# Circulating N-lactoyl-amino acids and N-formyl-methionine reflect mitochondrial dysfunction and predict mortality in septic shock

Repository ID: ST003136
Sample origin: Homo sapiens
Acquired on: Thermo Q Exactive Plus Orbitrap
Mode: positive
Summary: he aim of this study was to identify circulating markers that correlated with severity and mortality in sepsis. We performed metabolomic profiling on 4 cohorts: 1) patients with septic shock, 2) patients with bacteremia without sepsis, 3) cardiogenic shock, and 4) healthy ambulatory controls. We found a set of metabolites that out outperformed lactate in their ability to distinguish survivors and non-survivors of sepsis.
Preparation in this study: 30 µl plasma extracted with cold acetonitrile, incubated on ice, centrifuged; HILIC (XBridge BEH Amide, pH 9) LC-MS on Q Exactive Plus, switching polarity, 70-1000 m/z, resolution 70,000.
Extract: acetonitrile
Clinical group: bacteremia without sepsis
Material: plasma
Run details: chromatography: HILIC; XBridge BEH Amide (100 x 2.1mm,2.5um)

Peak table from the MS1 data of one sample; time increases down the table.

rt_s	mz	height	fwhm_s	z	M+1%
310	184.072	1.6e5	6	-	-
310	185.103	1.5e5	8	-	-
310	340.113	1.5e5	9	-	-
310	172.072	1.4e5	25	-	-
310	334.093	1.4e5	7	-	-
310	133.032	1.4e5	7	-	-
310	392.167	1.3e5	8	-	-
310	337.142	1.2e5	16	-	-
310	99.044	1.2e5	8	-	-
310	396.149	1.2e5	7	-	-
310	547.103	1.1e5	10	-	-
310	519.101	1.1e5	9	-	-
310	591.314	1.1e5	8	-	-
310	141.041	1.1e5	14	-	-
310	209.092	8.7e4	13	-	-
310	206.122	8.6e4	9	-	-
310	81.034	6.4e4	5	-	-
310	112.076	6.2e4	13	-	-
310	104.053	5.7e4	12	-	-
310	100.039	5.5e4	18	-	-
310	199.181	4.7e4	15	-	-
311	203.063	6.4e5	13	-	-
311	317.056	6.3e5	12	1	16
311	162.076	6.0e5	16	1	8
311	168.096	4.5e5	9	-	-
311	130.050	4.5e5	17	-	-
311	414.054	4.3e5	6	-	-
311	97.028	4.2e5	6	-	-
311	184.133	3.5e5	7	-	-
311	196.095	2.4e5	5	-	-
311	269.074	2.4e5	6	-	-
311	111.055	2.3e5	16	-	-
311	339.038	2.2e5	10	-	-
311	144.066	2.2e5	14	-	-
311	120.081	1.5e5	15	-	-
311	188.092	1.4e5	15	-	-
311	415.132	1.2e5	8	-	-
311	150.086	1.2e5	8	-	-
311	214.130	1.1e5	6	-	-
311	227.103	1.1e5	12	-	-
311	160.060	1.1e5	12	-	-
311	115.049	1.0e5	6	-	-
311	291.119	9.9e4	8	-	-
311	267.134	9.4e4	5	-	-
311	86.050	7.4e4	5	-	-
311	120.056	6.4e4	12	-	-
311	196.082	6.3e4	8	-	-
311	173.137	4.9e4	13	-	-
312	105.074	1.0e6	6	-	-
312	165.063	3.8e5	6	-	-
312	254.088	3.5e5	6	-	-
312	165.058	2.5e5	6	-	-
312	514.265	2.2e5	3	-	-
312	74.060	2.0e5	12	-	-
312	281.164	1.7e5	5	-	-
312	498.086	1.7e5	8	-	-
312	217.082	1.4e5	5	-	-
312	144.982	1.4e5	22	-	-
312	221.025	1.3e5	26	-	-
312	659.375	1.3e5	5	-	-
312	88.039	1.2e5	16	-	-
312	192.069	1.2e5	8	-	-
312	394.153	1.1e5	13	-	-
312	202.954	1.1e5	8	-	-
312	111.020	1.0e5	6	-	-
312	525.121	1.0e5	7	-	-
312	408.180	9.1e4	13	-	-
312	174.957	8.1e4	9	-	-
312	119.086	7.2e4	19	-	-
312	572.235	7.0e4	6	-	-
312	73.076	6.5e4	20	-	-
312	205.097	6.1e4	10	-	-
312	72.044	5.1e4	14	-	-
314	277.089	1.1e6	6	-	-
314	80.948	5.7e5	10	-	-
314	519.220	4.9e5	5	-	-
314	86.060	3.1e5	13	-	-
314	285.116	2.6e5	5	-	-
314	164.092	2.2e5	9	-	-
314	246.079	2.0e5	5	-	-
314	555.053	1.8e5	6	-	-
314	203.102	1.5e5	7	-	-
314	302.094	1.4e5	5	-	-
314	276.070	1.1e5	5	-	-
314	419.103	1.0e5	14	-	-
314	227.045	9.9e4	13	-	-
314	203.072	9.1e4	16	-	-
314	152.071	5.7e4	14	-	-
314	185.092	5.1e4	8	-	-
315	142.086	5.5e5	7	-	-
315	321.082	5.2e5	5	-	-
315	163.110	3.8e5	6	-	-
315	283.140	2.5e5	6	-	-
315	313.046	2.1e5	8	-	-
315	208.089	1.8e5	12	-	-
315	208.118	1.4e5	5	-	-
315	386.124	1.2e5	28	-	-
315	170.118	1.0e5	20	-	-
315	330.098	9.8e4	17	-	-
315	210.073	9.4e4	17	-	-
315	155.043	8.9e4	5	-	-
315	289.089	8.7e4	5	-	-
315	158.118	7.2e4	12	-	-
315	265.116	6.8e4	12	-	-
315	178.107	5.9e4	9	-	-
315	243.134	4.8e4	12	-	-
315	254.100	3.9e4	5	-	-
316	146.092	8.8e5	6	-	-
316	132.077	7.2e5	6	-	-
316	344.134	6.5e5	6	1	16
316	350.154	5.6e5	6	-	-
316	366.116	5.1e5	5	-	-
316	189.123	4.8e5	6	-	-
316	372.136	4.5e5	5	-	-
316	413.141	3.5e5	5	-	-
316	190.107	3.2e5	9	-	-
316	240.061	2.9e5	5	-	-
316	191.103	2.2e5	7	-	-
316	147.113	2.2e5	12	-	-
316	81.045	1.9e5	9	-	-
316	202.082	1.4e5	6	-	-
316	258.109	1.3e5	5	-	-
316	375.191	7.7e4	8	-	-
316	112.051	7.6e4	14	-	-
316	266.075	7.4e4	7	-	-
316	374.057	7.1e4	5	-	-
316	110.060	5.9e4	9	-	-
316	225.207	5.9e4	11	-	-
316	265.105	5.9e4	5	-	-
316	306.030	5.7e4	7	-	-
316	139.050	5.4e4	9	-	-
317	205.118	5.6e5	7	-	-
317	249.085	1.8e5	7	-	-
317	180.069	1.8e5	5	-	-
317	334.139	1.7e5	6	-	-
317	110.071	1.4e5	18	-	-
317	244.093	1.3e5	8	-	-
317	200.014	1.1e5	5	-	-
317	139.098	8.3e4	7	-	-
317	213.123	7.3e4	6	-	-
318	245.161	8.1e5	7	1	10
318	191.018	6.7e5	5	-	-
318	147.076	5.1e5	18	-	-
318	245.150	4.4e5	20	-	-
318	337.064	3.0e5	5	-	-
318	85.040	2.0e5	56	-	-
318	125.071	1.5e5	18	-	-
318	74.024	1.2e5	5	-	-
318	227.139	1.0e5	7	-	-
318	228.107	6.8e4	7	-	-
318	136.062	5.3e4	12	-	-
318	214.069	4.5e4	5	-	-
320	295.129	1.2e6	5	-	-
320	114.092	9.7e5	11	1	7
320	120.066	7.8e5	7	-	-
320	212.999	7.1e5	7	-	-
320	88.076	5.0e5	16	-	-
320	267.109	4.0e5	5	-	-
320	215.139	3.8e5	21	1	12
320	381.028	3.8e5	7	-	-
320	74.096	3.6e5	52	-	-
320	202.069	3.5e5	8	-	-
320	307.026	2.5e5	8	-	-
320	184.058	2.2e5	11	-	-
320	175.119	2.1e5	32	-	-
320	102.055	2.0e5	29	-	-
320	267.120	1.9e5	5	-	-
320	194.102	1.4e5	14	-	-
320	346.222	1.1e5	5	-	-
320	226.155	8.3e4	6	-	-
320	124.039	8.2e4	15	-	-
320	236.149	7.9e4	5	-	-
320	170.092	7.7e4	13	-	-
320	190.119	7.3e4	5	-	-
320	97.040	6.8e4	43	-	-
320	218.081	6.4e4	5	-	-
320	172.097	5.9e4	14	-	-
320	76.076	5.3e4	7	-	-
320	159.113	4.5e4	6	-	-
320	126.066	4.2e4	6	-	-
320	206.067	3.8e4	7	-	-
321	117.066	1.1e6	5	1	5
321	119.073	5.9e5	5	-	-
321	194.118	5.6e5	40	1	10
321	93.065	5.3e5	5	-	-
321	176.092	5.0e5	6	-	-
321	161.092	3.9e5	5	-	-
321	75.055	2.6e5	13	-	-
321	403.010	2.3e5	4	-	-
321	413.096	2.1e5	4	-	-
321	301.176	2.0e5	5	-	-
321	91.058	1.7e5	5	-	-
321	255.107	1.6e5	5	-	-
321	230.186	1.4e5	8	-	-
321	344.207	1.3e5	6	-	-
321	602.353	1.2e5	5	-	-
321	558.327	9.9e4	5	-	-
321	104.992	9.5e4	11	-	-
321	97.076	9.2e4	18	-	-
321	187.144	7.8e4	6	-	-
